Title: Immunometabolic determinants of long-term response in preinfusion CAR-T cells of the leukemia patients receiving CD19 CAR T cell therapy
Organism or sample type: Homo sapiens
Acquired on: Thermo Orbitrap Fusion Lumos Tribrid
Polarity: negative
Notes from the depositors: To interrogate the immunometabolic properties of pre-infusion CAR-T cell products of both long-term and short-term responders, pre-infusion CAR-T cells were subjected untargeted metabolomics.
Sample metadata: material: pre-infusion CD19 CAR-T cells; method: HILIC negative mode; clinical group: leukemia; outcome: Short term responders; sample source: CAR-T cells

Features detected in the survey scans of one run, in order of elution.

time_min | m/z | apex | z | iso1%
5.18 | 148.8638 | 8.2e4 | - | -
5.18 | 157.0368 | 7.8e4 | - | -
5.18 | 168.8323 | 7.1e4 | - | -
5.18 | 168.9142 | 6.9e4 | - | -
5.18 | 96.9221 | 6.0e4 | - | -
5.18 | 193.8154 | 5.6e4 | - | -
5.18 | 163.8398 | 5.5e4 | - | -
5.18 | 219.8552 | 5.4e4 | - | -
5.18 | 215.8607 | 5.3e4 | - | -
5.18 | 150.0422 | 4.9e4 | - | -
5.18 | 321.0648 | 4.6e4 | - | -
5.18 | 217.8580 | 4.6e4 | - | -
5.18 | 342.0780 | 4.6e4 | - | -
5.18 | 165.8373 | 4.5e4 | - | -
5.18 | 300.0675 | 3.4e4 | - | -
5.18 | 129.9945 | 3.0e4 | - | -
5.18 | 335.0804 | 2.7e4 | - | -
5.19 | 91.0302 | 1.2e5 | - | -
5.19 | 132.8679 | 5.8e4 | - | -
5.19 | 110.8991 | 5.4e4 | - | -
5.19 | 242.8799 | 4.3e4 | - | -
5.19 | 155.9112 | 3.6e4 | - | -
5.19 | 134.8653 | 3.5e4 | - | -
5.19 | 244.8769 | 2.6e4 | - | -
5.20 | 221.8523 | 5.1e4 | - | -
5.20 | 157.9084 | 3.3e4 | - | -
5.21 | 116.0040 | 5.0e4 | - | -
5.21 | 118.0011 | 3.6e4 | - | -
5.27 | 312.9086 | 4.5e4 | - | -
5.29 | 276.9317 | 6.8e4 | - | -
5.29 | 258.9211 | 6.0e4 | - | -
5.31 | 330.9192 | 8.5e4 | 1 | 26
5.36 | 332.9162 | 3.4e4 | - | -
5.38 | 116.0101 | 1.1e5 | - | -
5.40 | 193.8155 | 2.6e4 | - | -
5.41 | 202.0546 | 3.2e4 | - | -
5.41 | 174.8610 | 2.7e4 | - | -
5.43 | 166.1325 | 1.9e5 | 1 | 8
5.44 | 202.0612 | 8.3e4 | - | -
5.45 | 180.8597 | 4.0e4 | - | -
5.45 | 193.8156 | 2.6e4 | - | -
5.46 | 303.0503 | 3.7e4 | - | -
5.46 | 177.8602 | 2.8e4 | - | -
5.46 | 130.9963 | 1.3e5 | - | -
5.46 | 225.0261 | 1.0e5 | - | -
5.46 | 223.0290 | 9.5e4 | - | -
5.46 | 309.1014 | 3.6e4 | - | -
5.46 | 227.0233 | 3.4e4 | - | -
5.47 | 128.9993 | 1.8e5 | - | -
5.49 | 267.0735 | 2.3e5 | - | -
5.49 | 202.0900 | 1.5e5 | - | -
5.49 | 202.0878 | 1.4e5 | - | -
5.49 | 75.0104 | 3.8e4 | - | -
5.50 | 166.8359 | 3.2e4 | - | -
5.55 | 100.0405 | 2.7e4 | - | -
5.56 | 197.0127 | 3.5e4 | - | -
5.57 | 136.9913 | 8.4e4 | - | -
5.57 | 133.0144 | 3.7e4 | - | -
5.58 | 199.0364 | 6.9e4 | - | -
5.58 | 162.9826 | 4.2e4 | - | -
5.58 | 127.9436 | 2.7e4 | - | -
5.59 | 88.0065 | 3.2e4 | - | -
5.60 | 75.0105 | 3.8e4 | - | -
5.60 | 134.0362 | 3.3e4 | - | -
5.61 | 168.9895 | 2.6e4 | - | -
5.62 | 72.9432 | 2.4e5 | - | -
5.62 | 142.9730 | 2.3e5 | - | -
5.62 | 140.9760 | 2.2e5 | - | -
5.62 | 89.9698 | 1.2e5 | - | -
5.62 | 195.9764 | 1.0e5 | - | -
5.62 | 125.9465 | 8.4e4 | - | -
5.62 | 123.9494 | 8.3e4 | - | -
5.62 | 144.9701 | 6.8e4 | - | -
5.62 | 197.9735 | 5.4e4 | - | -
5.62 | 108.9200 | 4.1e4 | - | -
5.63 | 193.9793 | 7.5e4 | - | -
5.63 | 74.0248 | 4.5e4 | - | -
5.63 | 288.7785 | 2.9e4 | - | -
5.64 | 106.9229 | 4.1e4 | - | -
5.65 | 77.0547 | 1.4e5 | - | -
5.65 | 105.0195 | 1.2e5 | - | -
5.65 | 96.9877 | 3.8e4 | - | -
5.65 | 132.0304 | 3.0e4 | - | -
5.66 | 131.0351 | 3.0e5 | 1 | 5
5.66 | 120.0605 | 1.2e5 | - | -
5.66 | 143.0360 | 8.6e4 | - | -
5.66 | 94.9906 | 8.5e4 | - | -
5.66 | 106.0777 | 7.7e4 | - | -
5.66 | 133.0522 | 7.6e4 | - | -
5.66 | 156.0303 | 6.4e4 | - | -
5.66 | 152.1170 | 5.5e4 | - | -
5.66 | 94.9951 | 4.7e4 | - | -
5.66 | 157.0256 | 4.6e4 | - | -
5.66 | 136.0518 | 2.8e4 | - | -
5.66 | 101.0437 | 2.5e4 | - | -
5.67 | 103.0038 | 2.2e5 | - | -
5.67 | 130.9574 | 1.1e5 | - | -
5.67 | 150.0676 | 5.9e4 | - | -
5.67 | 144.0304 | 4.0e4 | - | -
5.68 | 132.9544 | 4.2e4 | - | -
